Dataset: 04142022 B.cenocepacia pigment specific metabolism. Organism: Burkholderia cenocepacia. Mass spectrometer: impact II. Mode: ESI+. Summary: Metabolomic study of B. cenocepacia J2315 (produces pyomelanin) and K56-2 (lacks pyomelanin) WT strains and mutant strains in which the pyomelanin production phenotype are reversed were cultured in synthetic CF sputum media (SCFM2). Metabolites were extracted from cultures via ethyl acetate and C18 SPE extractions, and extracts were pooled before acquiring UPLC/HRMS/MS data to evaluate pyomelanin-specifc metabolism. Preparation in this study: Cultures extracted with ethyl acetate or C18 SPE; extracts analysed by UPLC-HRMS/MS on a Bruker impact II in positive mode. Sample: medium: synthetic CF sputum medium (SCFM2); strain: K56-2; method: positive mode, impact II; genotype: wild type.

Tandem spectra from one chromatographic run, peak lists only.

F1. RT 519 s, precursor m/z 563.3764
279.1572 <17> / 307.1875 <6> / 309.1302 <11> / 563.3762 <100>

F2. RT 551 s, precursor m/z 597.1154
76.0757 <100> / 168.0118 <37> / 186.0215 <20> / 308.0152 <34> / 326.0265 <41>
348.0468 <20> / 366.0578 <21> / 559.5812 <44> / 560.0829 <25> / 560.5804 <18>
588.1072 <36> / 588.6097 <22> / 589.1105 <18> / 597.1140 <65>

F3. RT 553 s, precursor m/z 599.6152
76.0755 <100> / 168.0117 <50> / 308.0159 <39> / 326.0268 <36> / 348.0472 <21>
366.0583 <21> / 551.0760 <20> / 559.5826 <23> / 560.0824 <36> / 560.5806 <35>
588.6104 <22> / 589.1089 <27> / 597.6153 <35> / 598.1146 <42>

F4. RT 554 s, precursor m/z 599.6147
76.0755 <100> / 168.0111 <54> / 308.0162 <38> / 326.0271 <36> / 348.0471 <22>
366.0581 <21> / 551.0768 <23> / 559.5816 <24> / 560.0821 <40> / 560.5808 <35>
561.0816 <19> / 588.6107 <26> / 589.1084 <31> / 597.6143 <33>

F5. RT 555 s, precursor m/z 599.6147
76.0754 <100> / 168.0113 <51> / 186.0220 <20> / 308.0163 <38> / 326.0266 <34>
348.0466 <24> / 366.0583 <23> / 551.0767 <21> / 559.5826 <25> / 560.0824 <38>
560.5811 <34> / 588.6111 <23> / 589.1087 <29> / 597.6153 <36>

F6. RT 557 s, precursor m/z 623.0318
331.9523 <5> / 351.9611 <4> / 393.9695 <7> / 413.9765 <5> / 455.9840 <5>
475.9966 <6> / 477.9897 <8> / 540.0041 <12> / 558.0161 <5> / 621.4177 <100>
623.0306 <21>

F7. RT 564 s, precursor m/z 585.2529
76.0755 <9> / 195.0636 <11> / 209.0779 <16> / 213.0733 <9> / 227.0884 <6>
281.0996 <6> / 295.1151 <26> / 299.1112 <9> / 309.1309 <17> / 313.1254 <10>
395.1686 <5> / 399.1650 <5> / 585.2510 <100>

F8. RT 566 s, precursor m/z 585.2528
76.0756 <29> / 167.0273 <10> / 195.0630 <12> / 209.0777 <18> / 213.0743 <9>
227.0884 <13> / 295.1152 <30> / 299.1112 <7> / 309.1325 <13> / 313.1259 <9>
381.1523 <9> / 541.0785 <14> / 550.0823 <10> / 585.2513 <100>

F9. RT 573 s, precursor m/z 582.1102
76.0757 <100> / 166.0322 <66> / 168.0114 <18> / 184.0430 <35> / 239.0854 <41>
368.0735 <22> / 535.5694 <17> / 544.5743 <52> / 545.0761 <28> / 545.5755 <22>
573.1040 <43> / 573.6060 <26> / 574.1042 <22> / 582.1084 <66>

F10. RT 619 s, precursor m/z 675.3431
119.0858 <15> / 135.0805 <5> / 261.1388 <100> / 262.1422 <17> / 415.2121 <6>

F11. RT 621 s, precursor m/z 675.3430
119.0854 <16> / 135.0799 <5> / 261.1380 <100> / 262.1413 <20> / 415.2105 <6>

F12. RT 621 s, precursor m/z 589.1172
76.0754 <100> / 166.0320 <88> / 167.0305 <18> / 168.0113 <25> / 184.0428 <37>
239.0846 <65> / 350.0627 <34> / 368.0729 <35> / 551.5826 <50> / 552.0834 <31>
552.5826 <22> / 580.1104 <34> / 580.6124 <20> / 589.1160 <57>

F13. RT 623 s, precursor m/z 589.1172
76.0755 <100> / 166.0321 <95> / 168.0116 <28> / 184.0429 <39> / 239.0847 <71>
350.0623 <43> / 368.0736 <40> / 370.0282 <20> / 551.5824 <57> / 552.0829 <32>
552.5822 <24> / 580.1114 <35> / 580.6121 <23> / 589.1161 <62>

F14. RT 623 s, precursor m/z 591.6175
76.0755 <100> / 166.0321 <76> / 168.0114 <31> / 184.0428 <39> / 239.0849 <65>
350.0624 <23> / 368.0734 <27> / 552.0839 <41> / 552.5828 <44> / 553.0829 <22>
580.6127 <28> / 581.1099 <29> / 589.6172 <36> / 590.1172 <38>

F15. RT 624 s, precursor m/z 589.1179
76.0755 <100> / 166.0323 <89> / 168.0116 <26> / 184.0431 <38> / 239.0853 <66>
350.0634 <41> / 368.0741 <38> / 379.0340 <21> / 551.5824 <52> / 552.0845 <31>
552.5822 <24> / 580.1112 <37> / 580.6125 <20> / 589.1176 <57>

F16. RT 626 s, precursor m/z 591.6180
76.0754 <100> / 166.0321 <82> / 168.0114 <26> / 184.0427 <33> / 239.0845 <61>
368.0736 <29> / 551.5831 <23> / 552.0844 <43> / 552.5820 <42> / 553.0817 <23>
580.6132 <24> / 581.1107 <30> / 589.6163 <32> / 590.1169 <39>

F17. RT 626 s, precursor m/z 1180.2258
1070.1295 <10> / 1071.1342 <9> / 1072.1328 <6> / 1102.1576 <5> / 1103.1588 <4>
1145.1996 <15> / 1146.2003 <13> / 1147.1952 <11> / 1148.1997 <5> / 1177.2262 <100>
1178.2283 <86> / 1180.2267 <35>

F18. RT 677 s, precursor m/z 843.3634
281.1004 <9> / 295.1149 <10> / 381.1522 <12> / 385.1470 <5> / 467.1873 <8>
843.3608 <100>

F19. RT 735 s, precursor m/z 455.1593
119.0860 <8> / 135.0808 <5> / 455.1590 <100>

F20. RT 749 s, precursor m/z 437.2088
195.0122 <22> / 204.0179 <10> / 204.9806 <17> / 217.0528 <12> / 222.9923 <14>
235.0633 <12> / 261.0439 <30> / 270.1021 <9> / 279.0540 <28> / 279.1073 <17>
297.0642 <25> / 298.1320 <27> / 307.1388 <65> / 437.2081 <100>

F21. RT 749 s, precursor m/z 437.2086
186.0072 <13> / 195.0126 <24> / 204.0177 <10> / 204.9811 <17> / 217.0538 <11>
222.9913 <12> / 251.0748 <10> / 261.0433 <32> / 279.0535 <27> / 279.1058 <21>
297.0642 <29> / 298.1321 <33> / 307.1382 <65> / 437.2073 <100>

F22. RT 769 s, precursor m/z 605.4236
301.1411 <19> / 302.1442 <5> / 605.4224 <100>

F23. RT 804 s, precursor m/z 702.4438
89.0598 <4> / 184.0733 <8> / 702.4447 <100>

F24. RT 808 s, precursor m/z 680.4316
351.2508 <5> / 680.4310 <100>

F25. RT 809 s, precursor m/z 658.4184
89.0599 <4> / 658.4170 <100>

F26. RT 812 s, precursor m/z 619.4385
301.1405 <5> / 321.2411 <5> / 540.0091 <5> / 619.4392 <100>

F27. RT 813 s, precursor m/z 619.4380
301.1406 <5> / 619.4383 <100>

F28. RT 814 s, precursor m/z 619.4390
105.0712 <3> / 301.1420 <8> / 619.4368 <100>

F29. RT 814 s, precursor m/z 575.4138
105.0692 <3> / 575.4115 <100>

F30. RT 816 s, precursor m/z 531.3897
345.3020 <5> / 513.3781 <100> / 514.3827 <29> / 531.3858 <76>

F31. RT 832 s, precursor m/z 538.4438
83.0856 <5> / 351.3226 <45> / 352.3253 <15> / 377.3391 <65> / 378.3414 <14>
417.3700 <44> / 418.3724 <13> / 473.4306 <5> / 491.4435 <18> / 492.4458 <8>
538.4427 <100>

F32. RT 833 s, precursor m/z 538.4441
83.0856 <3> / 351.3235 <29> / 352.3260 <5> / 377.3396 <47> / 378.3410 <11>
417.3699 <33> / 418.3737 <11> / 473.4344 <5> / 491.4420 <16> / 492.4488 <4>
538.4431 <100>

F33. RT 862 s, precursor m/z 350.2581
112.0278 <51> / 131.0014 <36> / 223.0502 <16> / 231.1421 <45> / 350.2572 <100>

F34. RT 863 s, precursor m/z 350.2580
112.0281 <66> / 131.0015 <45> / 149.0135 <15> / 231.1427 <45> / 295.1946 <20>
350.2569 <100>

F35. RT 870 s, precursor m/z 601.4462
291.1451 <100> / 292.1483 <15> / 541.4109 <39> / 542.4135 <14> / 599.3842 <6>
599.8898 <5> / 601.4434 <7>

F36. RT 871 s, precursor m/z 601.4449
123.0672 <5> / 291.1454 <100> / 292.1477 <13> / 541.4099 <44> / 542.4120 <13>
599.3848 <5> / 599.8911 <5> / 601.4422 <7>

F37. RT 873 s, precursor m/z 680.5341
231.1431 <4> / 350.2577 <18> / 350.7596 <7> / 353.2658 <100> / 354.2694 <21>
515.3950 <11> / 515.8960 <6>

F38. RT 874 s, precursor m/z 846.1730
350.2577 <100> / 350.7598 <43> / 351.2615 <9> / 515.3950 <55> / 515.8972 <38>
516.3983 <15>

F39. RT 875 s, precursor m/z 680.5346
350.2582 <22> / 350.7596 <8> / 353.2659 <100> / 354.2698 <22> / 515.3951 <12>
515.8971 <8>

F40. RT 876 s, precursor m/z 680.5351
350.2577 <19> / 350.7591 <8> / 353.2654 <100> / 354.2689 <21> / 515.3940 <11>
515.8964 <7>

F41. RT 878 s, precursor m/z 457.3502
130.0646 <5> / 144.0806 <7> / 168.0803 <9> / 382.3477 <4> / 438.3372 <13>
439.3399 <6> / 455.3640 <11> / 457.3496 <100>

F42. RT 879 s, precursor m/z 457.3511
144.0812 <6> / 168.0814 <11> / 261.1309 <4> / 438.3359 <9> / 439.3389 <5>
455.3637 <9> / 457.3504 <100>

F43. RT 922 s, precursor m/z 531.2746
91.0552 <4> / 119.0859 <100> / 120.0884 <11> / 133.0650 <11> / 135.0798 <4>
263.1292 <5>

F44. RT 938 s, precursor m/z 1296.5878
659.2861 <100> / 660.2896 <34> / 661.2944 <7> / 977.4363 <16> / 977.9360 <17>
978.4378 <11> / 978.9407 <4> / 1296.5875 <46>

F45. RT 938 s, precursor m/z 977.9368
659.2854 <100> / 660.2896 <37> / 661.2919 <7> / 977.9368 <94>

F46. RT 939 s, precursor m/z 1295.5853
659.2873 <100> / 660.2910 <34> / 661.2944 <7> / 977.4355 <14> / 977.9380 <15>
978.4373 <8> / 1295.5850 <48>

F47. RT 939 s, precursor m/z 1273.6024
581.2430 <44> / 582.2462 <13> / 637.3052 <100> / 638.3090 <36> / 639.3115 <7>
1273.6049 <62>

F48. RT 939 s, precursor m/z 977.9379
659.2871 <100> / 660.2903 <35> / 661.2940 <7> / 974.9263 <4> / 977.9369 <95>

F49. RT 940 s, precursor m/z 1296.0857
659.2881 <100> / 660.2914 <35> / 661.2933 <7> / 977.4357 <11> / 977.9370 <14>
978.4404 <7> / 1296.0858 <26>

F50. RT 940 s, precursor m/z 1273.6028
581.2431 <14> / 637.3055 <100> / 638.3088 <35> / 639.3120 <7> / 1273.6039 <55>

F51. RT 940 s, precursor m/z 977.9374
659.2871 <100> / 660.2915 <35> / 661.2929 <9> / 977.9383 <95>

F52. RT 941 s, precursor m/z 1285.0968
581.2427 <10> / 637.3060 <100> / 638.3109 <36> / 639.3138 <8> / 659.2874 <80>
660.2894 <30> / 661.2926 <6> / 966.4457 <14> / 966.9478 <20> / 967.4531 <10>
1273.6023 <48> / 1274.6078 <34> / 1275.6058 <14> / 1285.0951 <28>

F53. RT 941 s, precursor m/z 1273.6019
581.2433 <15> / 582.2475 <5> / 637.3062 <100> / 638.3094 <34> / 639.3127 <7>
1273.6036 <45>

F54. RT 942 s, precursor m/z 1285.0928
581.2451 <10> / 637.3062 <100> / 638.3097 <34> / 639.3130 <6> / 659.2882 <85>
660.2923 <27> / 661.2946 <8> / 966.4440 <17> / 966.9469 <18> / 967.4504 <10>
1273.6056 <54> / 1274.6089 <40> / 1275.6090 <15> / 1285.0966 <27>

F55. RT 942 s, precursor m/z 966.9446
581.2436 <34> / 582.2474 <11> / 637.3063 <100> / 638.3089 <40> / 639.3107 <8>
659.2877 <89> / 660.2911 <34> / 661.2925 <7> / 966.9476 <93>

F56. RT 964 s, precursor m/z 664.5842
306.2766 <21> / 307.2808 <4> / 381.2967 <100> / 382.2999 <23>

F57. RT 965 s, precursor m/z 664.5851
306.2764 <11> / 381.2972 <100> / 382.3007 <21>

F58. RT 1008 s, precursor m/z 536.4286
277.2132 <11> / 291.2282 <8> / 292.2368 <9> / 319.2587 <6> / 324.2257 <12>
347.2909 <13> / 352.3078 <4> / 415.3542 <12> / 416.3596 <8> / 417.3694 <7>
419.3496 <14> / 489.4282 <34> / 490.4306 <7> / 536.4274 <100>

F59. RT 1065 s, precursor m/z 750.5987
301.1412 <11> / 413.2657 <100> / 414.2682 <24>

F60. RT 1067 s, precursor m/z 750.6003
301.1411 <12> / 413.2661 <100> / 414.2700 <25> / 415.2731 <4>
